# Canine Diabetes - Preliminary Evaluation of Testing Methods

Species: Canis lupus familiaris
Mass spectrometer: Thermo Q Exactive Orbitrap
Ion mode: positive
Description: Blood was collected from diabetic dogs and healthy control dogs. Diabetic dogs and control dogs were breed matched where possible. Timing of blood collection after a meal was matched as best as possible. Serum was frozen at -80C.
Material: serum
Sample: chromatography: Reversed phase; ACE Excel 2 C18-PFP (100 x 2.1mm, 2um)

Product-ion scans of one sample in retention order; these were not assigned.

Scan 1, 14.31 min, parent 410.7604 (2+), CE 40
mass	height
343.1940	1.00
86.0966	0.73
478.3264	0.47
71.0728	0.16
344.1967	0.14
361.2064	0.14
124.9996	0.13
57.0701	0.10
163.0153	0.10
184.0733	0.10
784.5672	0.09
384.2163	0.08
62.7416	0.07
57.4711	0.07

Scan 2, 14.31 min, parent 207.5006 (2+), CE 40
mass	height
84.9595	1.00
102.9704	0.18
115.9639	0.17
143.9962	0.16
155.9748	0.06
120.9808	0.05
133.9739	0.05
116.9715	0.04
255.7217	0.03

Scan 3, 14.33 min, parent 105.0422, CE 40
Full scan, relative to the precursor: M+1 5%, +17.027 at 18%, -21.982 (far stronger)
mass	height
105.0448	1.00
64.0160	0.95
60.0810	0.10
58.0655	0.09

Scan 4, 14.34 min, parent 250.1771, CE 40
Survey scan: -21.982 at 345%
mass	height
152.0468	1.00
68.3745	0.60
170.3410	0.58
134.1344	0.58
58.1096	0.56
57.0702	0.53
141.3223	0.52
74.7505	0.51
55.4698	0.50

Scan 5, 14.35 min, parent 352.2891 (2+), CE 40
mass	height
184.0734	1.00
264.2682	0.49
86.0964	0.38
230.1391	0.36
125.0000	0.33
148.0869	0.19
82.0651	0.12
185.0770	0.07
81.0698	0.07
57.0700	0.07
441.1609	0.07
95.0856	0.06
604.8146	0.06
124.0861	0.06
494.3382	0.06
387.3461	0.06
370.6326	0.05
163.9272	0.05

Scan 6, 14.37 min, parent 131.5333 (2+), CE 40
mass	height
97.0095	1.00
88.0040	0.54
98.0071	0.27
99.5120	0.22
115.9637	0.21
89.0018	0.17
133.9744	0.14
108.5174	0.14
106.0146	0.13
116.9718	0.09
100.5100	0.06
117.9593	0.05
138.9795	0.04
97.5114	0.04
107.0122	0.04
87.0039	0.04
135.9696	0.04
78.9988	0.03

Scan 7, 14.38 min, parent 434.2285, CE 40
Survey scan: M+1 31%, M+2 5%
mass	height
77.0417	1.00
93.0367	0.62
91.0573	0.57
79.0210	0.32
61.0107	0.25
59.0314	0.24
75.0261	0.20
411.2126	0.19
73.0468	0.12
105.0729	0.10
95.0160	0.09
434.2291	0.08
86.0966	0.08
100.0576	0.07
119.0886	0.05
81.0003	0.05
77.0052	0.05
62.9896	0.04

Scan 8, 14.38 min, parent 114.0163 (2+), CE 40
mass	height
71.0290	1.00
99.0060	0.91
80.0344	0.70
90.0005	0.59
100.0059	0.45
121.9662	0.43
91.0008	0.40
82.5371	0.32
83.0603	0.18
59.5213	0.17
74.0600	0.16
121.9573	0.15
123.9643	0.14
137.9675	0.12
119.9574	0.11
71.5298	0.11
60.0446	0.10
139.9671	0.09

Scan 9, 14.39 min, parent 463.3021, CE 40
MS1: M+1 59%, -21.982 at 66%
mass	height
463.2996	1.00
299.0587	0.37
290.9793	0.21
225.0434	0.19
227.0215	0.18
223.0622	0.18
127.0364	0.18

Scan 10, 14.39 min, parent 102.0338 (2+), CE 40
mass	height
60.0447	1.00
59.0606	0.22
61.0399	0.10
61.0479	0.05

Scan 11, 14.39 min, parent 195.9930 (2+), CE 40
mass	height
155.9739	1.00
102.9481	0.72
125.9638	0.57
51.9403	0.52
68.9429	0.49
178.9914	0.48
149.9615	0.42
143.9747	0.38
153.9594	0.30
126.9714	0.30
113.9636	0.30
95.0488	0.28
103.9558	0.27
85.9454	0.27
118.9432	0.25
67.9352	0.15
84.9375	0.15
119.9506	0.14

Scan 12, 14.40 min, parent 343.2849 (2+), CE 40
mass	height
184.0732	1.00
264.2675	0.62
86.0963	0.43
124.9995	0.36
82.0652	0.16
57.0702	0.10
265.2713	0.09
60.0810	0.07
81.0698	0.05
402.3233	0.05
148.2904	0.04
558.2793	0.04
262.2524	0.04
68.1519	0.04
287.6606	0.04
274.8380	0.04
180.6981	0.04
198.5674	0.04

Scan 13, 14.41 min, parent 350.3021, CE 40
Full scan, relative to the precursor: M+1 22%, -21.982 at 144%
mass	height
350.3029	1.00
184.0733	0.19
92.0836	0.18
57.0700	0.10
125.0003	0.09
262.2536	0.09
304.7802	0.08
97.9760	0.07

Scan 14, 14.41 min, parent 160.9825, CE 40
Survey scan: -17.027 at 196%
mass	height
146.9006	1.00
58.0443	0.87
81.1004	0.87

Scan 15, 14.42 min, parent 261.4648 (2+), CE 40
mass	height
155.9748	1.00
392.3062	0.50
462.4727	0.49
92.0819	0.47
121.1014	0.47
158.9475	0.45
252.5614	0.43

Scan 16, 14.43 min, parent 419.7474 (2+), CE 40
mass	height
86.0966	1.00
478.3273	0.58
184.0730	0.31
124.9998	0.26
163.0159	0.20
71.0733	0.18
479.3308	0.17
140.9844	0.14
154.9998	0.13
131.0002	0.08
167.0005	0.07
98.9841	0.06
169.0166	0.05
116.9843	0.05
85.1014	0.05
153.9923	0.05
157.0168	0.05
174.9903	0.05

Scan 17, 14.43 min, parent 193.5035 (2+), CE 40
mass	height
135.0437	1.00
155.9741	0.98
102.9482	0.73
143.9745	0.71
125.9643	0.59
84.9374	0.20
178.9902	0.18
58.0655	0.17
123.1164	0.13
56.9647	0.12
272.0879	0.12
178.6634	0.12
65.1003	0.12
289.6660	0.12
264.4880	0.11
54.3461	0.10

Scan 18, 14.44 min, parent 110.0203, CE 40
mass	height
87.0039	1.00
97.0095	0.63
88.0041	0.45
96.0095	0.26
74.9974	0.16
84.0027	0.05
53.0798	0.04

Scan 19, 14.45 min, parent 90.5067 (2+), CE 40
mass	height
174.5519	1.00
138.0807	0.98
59.1019	0.97
65.5963	0.90
174.2704	0.88
65.6887	0.83
55.9513	0.81

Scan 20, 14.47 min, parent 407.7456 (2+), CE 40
mass	height
86.0963	1.00
184.0734	0.97
57.0702	0.27
125.0003	0.21
264.2696	0.16
82.0651	0.15
350.4332	0.14
388.9358	0.13
98.9842	0.13
326.5863	0.12
112.2055	0.12
149.4193	0.11

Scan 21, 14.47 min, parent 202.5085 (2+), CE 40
mass	height
109.5623	1.00
160.7762	0.96
125.9644	0.91
137.3829	0.88
80.9156	0.82

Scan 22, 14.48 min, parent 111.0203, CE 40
mass	height
97.0096	1.00
88.0042	0.59
87.0040	0.31
98.0069	0.12
89.0019	0.11
106.0146	0.11

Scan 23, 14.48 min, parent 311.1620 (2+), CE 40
mass	height
271.9815	1.00
215.9563	0.74
57.0701	0.74
71.0857	0.60
213.9398	0.56
95.0856	0.46
217.9521	0.44
273.9786	0.36
185.9452	0.32
81.0700	0.29
215.9367	0.26
240.0999	0.26
55.0545	0.18
105.9794	0.16
83.0854	0.16
85.1011	0.15
187.9410	0.12
67.0544	0.11

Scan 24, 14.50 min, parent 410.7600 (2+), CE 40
mass	height
343.1955	1.00
86.0964	0.77
478.3267	0.52
149.0234	0.33
71.0856	0.16
344.1990	0.15
361.2064	0.15
125.0003	0.14
356.4479	0.10
786.4896	0.10
246.7518	0.10
163.0145	0.09
115.6251	0.09
419.2532	0.09
423.6768	0.09
305.4946	0.09
246.4172	0.09
83.9038	0.09

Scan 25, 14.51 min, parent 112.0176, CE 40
mass	height
97.0096	1.00
98.0070	0.90
89.0021	0.49
88.0040	0.49
95.1257	0.10

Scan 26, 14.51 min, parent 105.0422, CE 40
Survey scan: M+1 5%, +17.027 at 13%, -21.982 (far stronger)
mass	height
105.0450	1.00
64.0159	0.80
58.0655	0.23
61.0402	0.06

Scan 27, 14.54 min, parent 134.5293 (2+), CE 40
mass	height
99.0060	1.00
90.0005	0.53
100.0058	0.53
91.0004	0.36
101.5085	0.26
119.9571	0.22
137.9676	0.16
102.5083	0.15
108.0110	0.14
109.0109	0.12
121.9565	0.11
110.5141	0.10
120.9648	0.08
139.9672	0.07
99.5073	0.07
122.9642	0.05
113.0167	0.05

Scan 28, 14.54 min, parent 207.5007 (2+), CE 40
mass	height
84.9596	1.00
102.9704	0.17
115.9639	0.16
143.9966	0.10
68.9429	0.09
56.9651	0.06
133.9743	0.06
116.9722	0.05
120.9806	0.04
250.4952	0.04
218.8271	0.04
61.9575	0.04
329.8235	0.04
87.4362	0.04
75.0653	0.04

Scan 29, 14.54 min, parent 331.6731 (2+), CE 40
mass	height
240.0991	1.00
124.9996	0.53
57.0700	0.44
86.0963	0.40
71.0855	0.38
95.0853	0.18
256.0248	0.14
104.1068	0.14
314.0293	0.13
184.0734	0.13
325.3745	0.12
201.9743	0.11
102.0912	0.11
97.1013	0.11
181.0254	0.10
605.6916	0.10
199.9381	0.10
86.8514	0.10

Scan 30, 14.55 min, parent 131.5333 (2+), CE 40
mass	height
97.0096	1.00
88.0041	0.59
98.0072	0.29
99.5121	0.23
115.9638	0.21
106.0146	0.15
89.0021	0.14
133.9745	0.14
108.5174	0.12
116.9719	0.09
100.5099	0.07
97.5115	0.06
117.9593	0.05
138.9798	0.05
107.0124	0.04
78.9985	0.04

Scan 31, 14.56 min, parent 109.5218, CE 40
mass	height
87.0039	1.00
96.0093	0.27
74.9978	0.23
84.0028	0.13
71.9404	0.11
98.0137	0.08
86.0065	0.06
69.0449	0.04

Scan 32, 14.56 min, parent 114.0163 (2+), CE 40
mass	height
71.0290	1.00
99.0058	1.00
100.0058	0.74
80.0345	0.70
90.0009	0.70
91.0007	0.68
121.9662	0.38
92.0754	0.19
123.9642	0.17
121.9566	0.16
102.5087	0.15
73.0760	0.14
101.5091	0.14
83.0603	0.14
119.9568	0.14
82.5374	0.10
137.9671	0.10
122.9656	0.09

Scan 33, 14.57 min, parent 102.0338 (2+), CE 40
mass	height
60.0447	1.00
59.0606	0.22
61.0397	0.11
61.0479	0.04

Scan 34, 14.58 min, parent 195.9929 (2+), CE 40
mass	height
155.9741	1.00
102.9481	0.83
125.9641	0.72
51.9402	0.58
178.9909	0.53
149.9614	0.52
143.9749	0.46
95.0494	0.40
68.9429	0.38
67.9350	0.35
153.9595	0.20
103.9554	0.17
84.9375	0.17
118.9428	0.16
131.9503	0.16
140.9509	0.16
119.9511	0.15
85.9451	0.15

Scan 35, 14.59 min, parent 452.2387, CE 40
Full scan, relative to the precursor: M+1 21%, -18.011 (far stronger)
mass	height
93.0367	1.00
452.2372	0.83
77.0418	0.77
79.0210	0.20
61.0106	0.19
199.0444	0.17
79.9946	0.17
177.2047	0.16
75.0262	0.16
134.0405	0.16
91.0571	0.15

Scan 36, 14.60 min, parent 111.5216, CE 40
mass	height
97.0096	1.00
88.0044	0.78
98.0071	0.76
89.0019	0.48
106.0146	0.11
55.0548	0.06

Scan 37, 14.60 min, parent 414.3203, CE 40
mass	height
184.0723	1.00
121.0651	0.95
119.0860	0.92
86.0964	0.89
96.9149	0.81

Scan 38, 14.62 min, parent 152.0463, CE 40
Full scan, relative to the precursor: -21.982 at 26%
mass	height
97.0095	1.00
88.0040	0.78
98.0072	0.26
115.9637	0.24
89.0018	0.22
133.9744	0.15
111.0202	0.12
106.0146	0.11
116.9719	0.09
117.9593	0.06
78.9987	0.05
138.9797	0.04
112.0177	0.04
135.9697	0.04
100.0143	0.04

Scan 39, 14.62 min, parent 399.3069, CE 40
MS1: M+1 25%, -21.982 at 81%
mass	height
399.3086	1.00
86.0963	0.05
184.0733	0.04
113.8590	0.02
109.9027	0.02
126.9951	0.02

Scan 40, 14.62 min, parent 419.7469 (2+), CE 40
mass	height
86.0964	1.00
478.3281	0.64
163.0156	0.34
71.0731	0.31
184.0732	0.30
124.9997	0.22
140.9843	0.22
98.9845	0.09
174.9905	0.09
169.0162	0.09
157.0150	0.08
359.1664	0.08
92.0762	0.08
131.0001	0.07
154.9998	0.07
167.0004	0.06
596.8693	0.06
229.0366	0.06

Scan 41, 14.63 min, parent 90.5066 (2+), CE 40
mass	height
124.9513	1.00
79.9766	0.87

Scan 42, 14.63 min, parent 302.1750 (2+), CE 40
mass	height
138.5300	1.00
184.0732	0.91
56.9649	0.43
166.5422	0.38
104.1071	0.37
290.6688	0.34
157.5377	0.32
131.0017	0.31
149.0124	0.30
294.6842	0.27
57.0596	0.25
314.7906	0.24
86.0963	0.22
360.3703	0.21
198.9658	0.20
281.6619	0.19
237.4561	0.19
150.0375	0.19

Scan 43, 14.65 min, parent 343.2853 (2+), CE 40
mass	height
184.0736	1.00
264.2685	0.64
86.0965	0.50
124.9997	0.36
82.0650	0.27
105.0329	0.09
476.6490	0.08
210.2720	0.08
57.0702	0.08
98.9845	0.08
95.0852	0.08
172.6483	0.08
55.2407	0.07
357.0850	0.07
118.0082	0.06
93.3584	0.06
52.7693	0.06
60.5669	0.06

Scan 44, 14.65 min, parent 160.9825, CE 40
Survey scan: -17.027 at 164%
mass	height
119.0612	1.00
93.0050	0.92
84.0520	0.77

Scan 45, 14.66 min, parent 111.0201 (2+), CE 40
mass	height
97.0096	1.00
88.0041	0.76
87.0040	0.27
115.9638	0.22
98.0070	0.11
133.9746	0.09
106.0147	0.07
89.0017	0.07
116.9712	0.07
99.5121	0.06
96.0094	0.06
174.4874	0.05
88.5031	0.05
113.9644	0.05
96.3586	0.05
108.5175	0.05
56.1284	0.04
121.7282	0.04

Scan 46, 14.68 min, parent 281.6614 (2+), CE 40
mass	height
150.0268	1.00
207.8864	0.88
225.8968	0.84
57.0700	0.83
149.0228	0.78
151.0287	0.76
556.2324	0.71
51.1000	0.65
198.2358	0.64
66.1905	0.61
86.3346	0.61
52.9209	0.58
66.2375	0.58
89.5033	0.57
89.5626	0.56

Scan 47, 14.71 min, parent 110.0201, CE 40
mass	height
87.0040	1.00
97.0094	0.63
88.0043	0.28
96.0095	0.27
74.9978	0.19
106.0150	0.11

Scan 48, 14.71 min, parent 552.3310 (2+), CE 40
mass	height
104.1069	1.00
184.0731	0.86
86.0965	0.79
124.9999	0.30
580.2916	0.20
524.3681	0.20
102.0916	0.10
506.3600	0.09
98.9841	0.07
105.1104	0.06
216.9420	0.06
675.0613	0.06
192.1641	0.06
80.4810	0.06
1098.1449	0.05
1018.5261	0.05
830.0919	0.05
91.3000	0.05

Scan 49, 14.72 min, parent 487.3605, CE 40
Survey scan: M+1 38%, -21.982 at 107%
mass	height
487.3634	1.00
406.0213	0.07
335.0981	0.06
98.0019	0.06
301.3623	0.06
316.8209	0.06
132.9823	0.06
58.9934	0.05

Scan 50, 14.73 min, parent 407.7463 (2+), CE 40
mass	height
184.0732	1.00
86.0962	0.86
478.3265	0.27
124.9992	0.26
71.0855	0.21
57.0702	0.20
264.2695	0.20
95.0855	0.13
132.7176	0.12
129.4046	0.12
89.9758	0.12
95.3354	0.11
119.9469	0.11

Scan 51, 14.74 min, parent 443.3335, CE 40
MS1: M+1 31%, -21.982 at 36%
mass	height
443.3344	1.00
86.0963	0.11
425.3984	0.03
93.0365	0.03
125.0001	0.02
424.3948	0.02
131.0004	0.02
107.9674	0.02
55.0134	0.01

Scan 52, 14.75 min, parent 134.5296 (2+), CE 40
mass	height
99.0060	1.00
90.0005	0.51
100.0058	0.49
91.0005	0.23
101.5088	0.20
119.9568	0.19
110.5139	0.15
108.0111	0.15
137.9673	0.12
109.0110	0.09
121.9569	0.09
102.5084	0.09
139.9670	0.07
120.9645	0.07
111.5139	0.06
142.9730	0.05
102.0104	0.04
90.5023	0.04

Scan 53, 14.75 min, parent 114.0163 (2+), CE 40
mass	height
99.0061	1.00
71.0292	0.97
91.0008	0.90
100.0057	0.70
90.0009	0.47
83.0604	0.40
80.0341	0.36
119.9567	0.35
74.0600	0.34
121.9661	0.21
137.9676	0.15
82.5371	0.14
123.9643	0.13
121.9571	0.12
101.5086	0.11
110.5142	0.11
138.2505	0.09
108.0117	0.09

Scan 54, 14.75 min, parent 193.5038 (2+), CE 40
mass	height
155.9745	1.00
135.0442	0.94
102.9483	0.76
125.9637	0.38
143.9746	0.33
178.9914	0.25
107.4748	0.20
133.7115	0.18
84.3904	0.18
65.4201	0.18
189.3741	0.18
153.5536	0.17
144.3154	0.17
163.7519	0.17
239.5103	0.17
110.9686	0.15

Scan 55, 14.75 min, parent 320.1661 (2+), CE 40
mass	height
563.1597	1.00
389.8211	0.98
151.9357	0.91
149.0503	0.81
317.3008	0.79
174.1984	0.79
98.8573	0.74
73.5454	0.71

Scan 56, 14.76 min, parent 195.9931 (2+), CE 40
mass	height
155.9744	1.00
125.9637	0.60
51.9402	0.57
102.9479	0.52
68.9427	0.44
149.9608	0.43
143.9746	0.39
67.9350	0.35
144.9827	0.21
95.0491	0.20
113.9631	0.19
141.9593	0.18
178.9903	0.18
85.9453	0.18
172.9769	0.18
84.9375	0.17
119.9507	0.15
153.9588	0.14

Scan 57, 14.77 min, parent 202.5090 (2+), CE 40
mass	height
170.6634	1.00
286.5365	0.98
63.3238	0.94
84.9385	0.92
53.8784	0.88
176.9541	0.85
70.0708	0.83
71.7612	0.83
117.9340	0.83
54.3372	0.77
88.8459	0.74

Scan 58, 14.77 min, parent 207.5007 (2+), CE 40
mass	height
84.9597	1.00
115.9643	0.33
102.9701	0.12
68.9428	0.12
143.9969	0.09
133.9744	0.09
155.9752	0.09
116.9722	0.08
231.6675	0.07
153.9585	0.06
396.2048	0.06
167.2503	0.06
70.9496	0.05
87.3687	0.05
72.4194	0.05
88.6817	0.05

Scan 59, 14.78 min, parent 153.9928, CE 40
mass	height
98.0072	1.00
89.0021	0.70
99.0059	0.35
117.9594	0.24
90.0005	0.18
135.9696	0.16
107.0123	0.15
118.9674	0.11
112.0178	0.09
101.0109	0.08
79.9966	0.05
71.9402	0.05
140.9754	0.05
119.9573	0.04
59.9306	0.04
110.0164	0.03

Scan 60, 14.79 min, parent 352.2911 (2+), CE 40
mass	height
184.0733	1.00
86.0962	0.64
264.2674	0.64
230.1400	0.46
124.9997	0.33
57.0700	0.27
148.0867	0.25
82.0651	0.13
265.2729	0.09
89.0595	0.07
74.8362	0.07
311.7869	0.07
384.3378	0.07
61.3360	0.06
142.0673	0.06
66.6045	0.06
224.1566	0.06
102.3505	0.06

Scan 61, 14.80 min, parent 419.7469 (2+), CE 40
mass	height
86.0964	1.00
478.3274	0.66
184.0733	0.32
124.9998	0.31
163.0159	0.26
71.0730	0.25
479.3296	0.22
140.9843	0.19
154.9997	0.14
130.9999	0.13
98.9841	0.11
166.9997	0.10
71.0856	0.06
67.0543	0.06
189.0049	0.06
169.0163	0.06
174.9903	0.05
157.0160	0.05

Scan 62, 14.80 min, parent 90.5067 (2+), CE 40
mass	height
104.3995	1.00
116.4099	0.87
55.2857	0.87
50.0024	0.85
52.9504	0.84

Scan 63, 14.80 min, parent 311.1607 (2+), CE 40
mass	height
196.8348	1.00
474.0679	0.98
107.0606	0.98
97.1019	0.95
51.5885	0.91
238.9799	0.91
142.4888	0.87
319.5046	0.86
96.4064	0.83
429.3919	0.83
166.4256	0.81
50.0832	0.79
474.0043	0.79
540.7247	0.79
85.2218	0.78
91.9857	0.78
75.2428	0.75
57.4478	0.74

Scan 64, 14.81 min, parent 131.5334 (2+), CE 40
mass	height
97.0095	1.00
88.0042	0.57
98.0072	0.26
99.5120	0.25
115.9638	0.20
106.0146	0.15
89.0021	0.14
133.9744	0.14
108.5174	0.13
116.9719	0.09
100.5100	0.07
117.9593	0.05
138.9798	0.04
97.5114	0.04
107.0123	0.04
135.9697	0.03

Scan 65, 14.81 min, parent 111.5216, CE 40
mass	height
97.0095	1.00
88.0041	0.65
98.0070	0.64
89.0020	0.60
92.0829	0.21
106.0146	0.16
80.0876	0.08
73.9662	0.07

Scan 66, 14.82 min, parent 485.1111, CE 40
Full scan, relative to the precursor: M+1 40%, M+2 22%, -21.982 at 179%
mass	height
485.1137	1.00
294.6843	0.03
234.1440	0.03
92.0772	0.03
111.1085	0.03
357.2934	0.03

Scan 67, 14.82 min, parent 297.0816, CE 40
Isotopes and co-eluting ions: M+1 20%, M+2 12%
mass	height
233.8994	1.00
115.9639	0.79
266.9983	0.62
283.0299	0.50
91.0571	0.48
133.9744	0.30
228.8937	0.29
225.0423	0.24
73.0466	0.18
74.9375	0.16
265.0215	0.15
210.8820	0.14
79.8766	0.12

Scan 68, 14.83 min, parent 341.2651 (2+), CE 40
mass	height
184.0733	1.00
264.2675	0.64
86.0965	0.46
82.0651	0.24
124.9997	0.23
98.9840	0.08
105.0332	0.07
92.0762	0.07
265.2714	0.07
186.1893	0.07
378.0413	0.06
57.0704	0.06
193.4707	0.06
162.9485	0.06
541.0355	0.06
347.3975	0.06
354.9501	0.06
256.2636	0.05

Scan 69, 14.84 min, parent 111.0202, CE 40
mass	height
97.0095	1.00
88.0043	0.74
87.0040	0.25
98.0073	0.14
89.0018	0.09
85.8699	0.06

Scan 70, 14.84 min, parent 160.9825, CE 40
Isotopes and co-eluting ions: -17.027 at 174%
mass	height
120.0557	1.00
123.9964	0.30
101.9008	0.26
130.0180	0.24

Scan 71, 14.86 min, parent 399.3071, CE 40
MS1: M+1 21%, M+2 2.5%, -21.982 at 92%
mass	height
399.3084	1.00
57.0702	0.04
86.0960	0.03
258.9277	0.02
369.9605	0.02
184.0723	0.02
81.0061	0.02
63.9636	0.02
69.0842	0.02

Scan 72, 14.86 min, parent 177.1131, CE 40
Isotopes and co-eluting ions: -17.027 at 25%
mass	height
118.0860	1.00
94.9007	0.78
154.8952	0.76
118.9537	0.58

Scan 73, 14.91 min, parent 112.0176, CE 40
mass	height
88.0043	1.00
98.0074	0.94
97.0096	0.90
89.0021	0.82
88.0091	0.14

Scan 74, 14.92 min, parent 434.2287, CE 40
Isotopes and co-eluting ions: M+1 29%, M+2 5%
mass	height
77.0416	1.00
91.0573	0.62
93.0368	0.58
79.0210	0.34
59.0314	0.24
61.0107	0.24
75.0262	0.22
411.2131	0.20
105.0731	0.11
73.0470	0.10
95.0158	0.10
100.0577	0.08
434.2300	0.05
77.0056	0.05
62.9897	0.04
83.0855	0.04
119.0885	0.04
116.0525	0.04
